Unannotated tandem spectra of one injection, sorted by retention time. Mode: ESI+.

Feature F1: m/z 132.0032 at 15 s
60.045:4 69.070:1 72.938:100 73.065:10 73.938:1 85.028:1 85.065:1 86.060:3 87.044:1 88.005:1 90.948:27 97.010:1 105.070:1 113.964:74 114.091:2 114.949:1 114.966:1

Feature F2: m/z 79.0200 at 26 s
52.377:6 56.965:78 61.011:8 62.088:7 63.998:51 65.621:7 79.022:100

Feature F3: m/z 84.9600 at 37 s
56.965:100 67.017:17 79.887:10 84.960:41

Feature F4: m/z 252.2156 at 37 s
54.041:4 59.050:31 72.024:4 98.984:6 101.060:11 113.964:6 120.057:12 149.023:100 150.027:18 181.035:6 210.951:6 211.021:7 222.282:5 230.046:8

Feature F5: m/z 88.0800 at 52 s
56.894:3 56.965:69 70.066:24 72.045:15 88.076:100

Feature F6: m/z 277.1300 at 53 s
87.008:1 105.018:5 111.008:3 114.091:8 115.039:18 129.018:19 133.049:10 139.002:2 157.049:100 158.053:5 185.045:2 213.923:2 253.880:4

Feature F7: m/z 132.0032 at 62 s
60.045:3 72.938:100 73.065:7 86.060:2 88.005:1 90.948:27 105.070:2 113.964:79 114.055:1 114.092:2 115.075:1 115.964:1

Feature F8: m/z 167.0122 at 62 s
56.965:1 59.050:3 73.065:10 84.960:100 87.044:1 89.060:3 102.970:7 105.034:3 105.963:2 107.086:3 111.020:5 125.986:4 130.965:3 131.950:1 148.976:2 149.023:15 149.045:3 149.096:2 149.962:1 151.096:2

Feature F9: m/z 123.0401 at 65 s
56.965:10 61.008:2 68.983:28 69.983:2 70.013:10 79.018:25 81.070:1 82.014:3 84.960:2 86.956:2 86.964:1 86.993:100 87.994:9 88.023:9 100.024:4 105.003:65 106.004:6

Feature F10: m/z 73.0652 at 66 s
55.055:2 56.965:100 73.065:9

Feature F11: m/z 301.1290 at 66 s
84.960:100 102.971:9 145.017:19 163.027:8 186.922:22 188.956:20 198.890:31 204.933:9 214.916:77 215.095:9 216.899:46 216.951:26 218.910:65 232.927:71 232.982:12 233.105:20 234.960:12 236.920:51 237.908:8 250.939:8 254.931:11 260.891:30

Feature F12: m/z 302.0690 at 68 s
84.960:100 186.922:24 188.956:10 198.890:34 214.917:88 215.095:10 216.900:53 216.950:35 218.910:44 232.928:85 232.982:11 233.106:28 234.911:9 234.961:19 236.920:34 250.937:18 251.116:9 256.892:9 256.929:37 257.160:11 260.889:34 274.942:22

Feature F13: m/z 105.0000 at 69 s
56.966:9 68.983:47 69.983:3 75.010:2 79.018:1 84.015:3 84.960:4 86.956:2 86.993:100 87.994:7 91.023:2 93.021:1 95.049:2 100.991:1 105.003:51

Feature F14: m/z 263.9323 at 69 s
56.965:11 84.960:51 175.064:20 179.000:10 200.972:42 201.078:23 214.917:19 217.004:26 218.006:11 218.910:12 218.983:100 219.090:82 222.900:12 222.990:26 228.933:33 232.928:12 235.015:11 235.062:11 237.101:13 241.002:11 246.942:35 247.085:36

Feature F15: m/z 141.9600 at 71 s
56.943:3 56.965:12 81.071:3 82.014:100 83.015:18 84.012:12 84.960:62 86.956:4 86.993:4 88.953:34 95.086:5 97.101:4 100.024:71 101.026:14 102.022:9 113.963:25 118.035:5 119.054:3 125.986:13 128.020:4 130.009:3 141.958:4

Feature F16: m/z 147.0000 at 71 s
68.983:15 82.014:29 83.015:22 84.012:15 84.081:36 84.960:58 86.993:32 87.994:16 88.953:78 88.991:12 100.024:28 101.025:20 102.022:15 105.003:12 106.004:11 110.009:70 111.010:67 112.006:51 128.019:84 129.020:100 130.016:65 130.086:27

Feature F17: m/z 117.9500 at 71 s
56.965:9 58.961:2 58.998:5 72.938:2 82.014:100 83.015:5 90.948:1 91.055:2 99.935:3 100.024:90 100.112:4 100.991:3 101.025:4

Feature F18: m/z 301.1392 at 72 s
84.960:50 145.017:7 158.927:5 186.923:8 190.915:6 198.890:21 204.932:6 214.917:100 216.900:27 216.950:9 218.910:29 232.928:75 232.981:5 233.106:8 234.962:7 236.920:28 242.879:6 250.938:22 260.891:7 260.959:5 282.909:5 301.138:56

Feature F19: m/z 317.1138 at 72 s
84.960:35 87.102:5 156.203:6 170.948:6 186.923:40 188.957:6 199.833:6 204.933:25 214.917:95 216.950:23 229.109:7 230.891:11 232.927:100 240.108:5 247.120:9 248.900:13 248.958:7 250.939:11 258.943:7

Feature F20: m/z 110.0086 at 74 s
56.965:100 70.013:12 79.018:39 87.005:2 88.024:22

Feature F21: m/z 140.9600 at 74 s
52.931:1 55.946:2 56.943:1 56.965:7 72.938:3 82.014:100 83.015:3 84.960:15 86.956:16 86.964:8 91.975:1 95.086:5 97.958:1 99.935:2 100.024:91 100.991:2 101.025:3 112.967:8 113.964:11 117.946:3 118.035:9

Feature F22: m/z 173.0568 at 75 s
56.965:2 67.055:3 82.014:6 84.960:10 86.993:6 98.058:2 100.024:10 100.112:2 105.003:2 109.101:6 110.009:66 113.964:2 114.987:2 126.972:2 128.019:100 131.951:6 131.960:3 132.003:6 132.998:3 133.016:7 146.030:3 150.014:3

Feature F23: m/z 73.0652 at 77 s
53.417:2 55.055:2 56.623:1 56.965:100 58.066:6 59.074:2 67.949:1 70.899:1 73.065:7

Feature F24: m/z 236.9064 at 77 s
56.966:3 84.960:61 87.045:3 90.977:11 102.971:5 147.033:15 159.065:13 173.013:3 173.048:35 179.002:4 190.953:3 191.022:5 191.059:100 197.013:4 199.941:12 200.023:5 200.938:12 209.070:19 217.951:41 218.034:8 218.948:69 219.053:51

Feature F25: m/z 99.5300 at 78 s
56.965:100 61.008:1 70.013:15 79.018:47 81.070:2 82.014:3 88.023:29

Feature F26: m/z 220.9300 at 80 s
57.071:2 69.934:2 84.960:27 87.045:2 90.977:100 98.976:5 116.986:2 131.038:2 133.974:2 149.049:2 161.011:4 161.096:2 163.002:2 175.064:26 191.916:2 192.062:2 193.075:13 197.012:3 201.974:5 202.971:4 203.059:43 203.076:7

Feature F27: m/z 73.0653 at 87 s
52.057:9 55.055:39 55.280:9 56.050:14 56.965:100 57.293:8 60.262:9 64.393:9 73.065:89

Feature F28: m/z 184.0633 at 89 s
57.034:2 60.082:2 61.029:2 69.034:22 70.038:2 83.050:5 84.960:5 85.029:5 86.097:15 87.045:2 98.984:2 99.044:3 104.107:99 105.033:2 105.110:3 111.044:3 125.000:6 129.054:2 131.001:2 147.064:2 166.097:4 184.062:100

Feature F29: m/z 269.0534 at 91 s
56.966:1 85.029:1 118.086:2 131.001:40 136.061:61 137.066:4 149.012:27 167.022:3 172.049:1 177.006:100 178.009:2 184.063:1 195.017:9 203.052:1 223.048:6

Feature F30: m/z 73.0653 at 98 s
55.055:22 56.965:17 60.619:12 73.065:100

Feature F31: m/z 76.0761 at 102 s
56.965:1 58.066:100 59.074:32 76.076:34

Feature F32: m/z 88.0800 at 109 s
56.965:80 70.066:100 72.045:30 79.019:22

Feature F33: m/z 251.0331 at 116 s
57.034:3 59.050:26 81.070:3 98.984:8 101.060:4 105.034:3 116.963:4 120.057:20 123.023:3 131.001:5 133.007:5 135.023:48 149.023:100 150.026:3 152.046:2 161.038:4 162.100:3 164.985:4 177.055:3 187.018:5 191.013:3 233.191:4

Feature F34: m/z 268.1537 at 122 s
51.046:2 62.062:3 66.048:2 81.071:3 90.021:3 98.984:29 126.881:3 131.001:47 136.061:18 137.046:18 145.953:4 149.012:28 149.023:17 164.983:5 177.006:100 177.054:5 177.091:12 194.976:4 195.102:21 200.823:3

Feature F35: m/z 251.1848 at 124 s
59.050:25 81.071:3 98.984:4 101.060:6 103.860:3 108.887:3 116.964:13 120.057:15 135.023:20 137.096:3 149.023:100 153.034:4 158.974:3 158.986:6 160.988:3 163.076:4 176.998:6 177.055:7 188.986:3 195.044:3 205.030:4 232.926:4

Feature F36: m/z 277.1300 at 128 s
87.008:1 105.019:4 111.008:3 114.091:7 115.039:16 129.018:15 133.050:10 139.002:3 157.049:100 158.053:5 171.138:1 185.044:1

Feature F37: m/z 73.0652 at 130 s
51.488:9 55.055:15 56.050:13 56.965:15 60.262:9 60.564:8 73.065:100

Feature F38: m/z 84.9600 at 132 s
56.965:100 57.034:10 67.017:6 67.055:13 84.960:29

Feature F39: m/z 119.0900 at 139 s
53.975:1 55.055:3 56.910:1 56.943:2 56.965:2 57.071:2 59.050:2 60.987:2 68.038:1 72.938:8 73.029:2 76.888:1 78.998:14 79.055:2 90.948:6 91.054:100 92.058:6 93.861:1 97.008:11 101.024:2 101.060:2 102.013:15

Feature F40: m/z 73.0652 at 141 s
51.080:7 55.055:35 56.050:19 60.265:8 69.108:8 73.065:100

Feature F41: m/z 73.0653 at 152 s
50.852:10 53.847:10 53.943:10 55.055:26 56.050:24 56.965:14 62.095:12 64.025:11 67.542:11 73.065:100

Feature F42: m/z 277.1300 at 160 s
87.008:1 105.018:5 111.008:3 114.091:8 115.039:17 129.018:18 133.049:11 139.002:4 157.049:100 158.052:6 185.044:3

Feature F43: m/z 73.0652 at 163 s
55.055:39 56.050:16 56.965:15 62.019:7 66.518:7 69.785:8 73.065:100

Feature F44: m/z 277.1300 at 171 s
87.008:1 105.018:5 111.008:3 114.091:7 115.039:18 129.018:19 133.049:12 139.003:3 157.049:100 158.053:5 185.044:3 253.880:3

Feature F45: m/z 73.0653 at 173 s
51.608:7 55.055:47 56.050:10 56.965:14 70.856:8 73.065:100

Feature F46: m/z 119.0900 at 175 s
56.943:3 58.930:2 60.987:2 61.029:3 72.938:10 76.921:2 78.998:18 90.021:3 90.948:2 91.054:100 92.058:4 97.008:14 102.013:18

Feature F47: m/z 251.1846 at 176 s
59.050:24 98.984:5 101.060:4 120.057:15 126.107:3 131.826:3 149.023:100 177.054:6 186.922:3 232.928:5

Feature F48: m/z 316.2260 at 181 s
50.930:5 58.018:6 60.078:5 62.970:5 80.104:5 91.055:14 101.004:8 128.015:7 148.812:10 153.018:100

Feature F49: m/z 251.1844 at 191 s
59.050:26 88.076:3 90.022:3 95.086:3 98.985:5 101.060:10 109.053:3 120.057:18 124.931:3 149.023:100 163.075:5 177.054:5 204.933:3 214.918:13 232.928:12

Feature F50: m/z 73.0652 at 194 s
50.638:7 53.408:8 55.055:51 56.050:14 56.965:12 64.010:8 73.065:100

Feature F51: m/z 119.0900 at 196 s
56.943:2 56.965:1 57.070:1 60.987:1 65.888:1 72.938:7 78.998:13 79.055:2 90.948:5 91.055:100 92.058:5 97.008:10 102.013:17 103.922:1

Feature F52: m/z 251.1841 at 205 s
51.911:2 56.061:2 59.050:23 61.080:2 88.076:3 90.021:3 98.985:5 101.060:5 105.033:2 120.057:16 135.117:3 149.023:100 150.027:5 161.096:3 162.100:3 163.978:3 177.055:4 186.923:3 214.916:4 232.928:4 233.189:3 241.269:3

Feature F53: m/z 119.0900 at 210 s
56.943:2 56.965:1 60.987:2 67.086:1 72.938:14 76.031:1 78.893:1 78.997:15 90.948:11 91.054:100 92.058:6 97.008:13 101.060:2 102.013:16

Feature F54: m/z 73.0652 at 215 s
53.415:14 55.055:23 55.800:9 56.965:13 62.454:9 67.356:9 69.692:9 73.065:100

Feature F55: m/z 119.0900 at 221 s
56.943:1 56.965:1 57.070:1 60.987:2 72.938:7 78.997:10 79.055:2 90.948:2 91.023:1 91.054:100 92.058:5 97.008:7 99.004:1 102.013:13 113.934:1

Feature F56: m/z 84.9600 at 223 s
56.965:100 67.017:13 67.055:11 84.960:17

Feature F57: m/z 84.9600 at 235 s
56.965:100 67.017:10 67.055:11 84.960:13

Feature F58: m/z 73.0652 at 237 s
53.984:5 55.055:43 56.050:10 56.965:10 59.037:6 69.616:6 73.065:100

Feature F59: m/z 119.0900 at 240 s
56.943:2 56.965:1 57.071:2 60.987:2 61.029:1 72.938:7 78.997:14 79.055:1 90.948:6 91.055:100 92.058:5 97.008:9 102.013:13

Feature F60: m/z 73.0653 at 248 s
55.055:40 56.050:12 56.965:9 73.065:100

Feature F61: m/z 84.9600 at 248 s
56.965:100 67.017:9 67.055:11 84.960:36

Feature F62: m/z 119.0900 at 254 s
56.943:3 59.050:1 60.987:1 72.938:11 78.998:15 79.055:2 90.948:7 91.055:100 92.058:3 97.008:9 102.013:15 103.896:1

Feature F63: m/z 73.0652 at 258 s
55.055:18 56.050:9 56.965:11 57.034:7 58.327:7 70.017:7 73.065:100

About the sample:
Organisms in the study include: Bacteria, Fungi
Mass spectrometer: Q Exactive Plus
Setting: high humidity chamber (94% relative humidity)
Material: building material coupon swab
Project: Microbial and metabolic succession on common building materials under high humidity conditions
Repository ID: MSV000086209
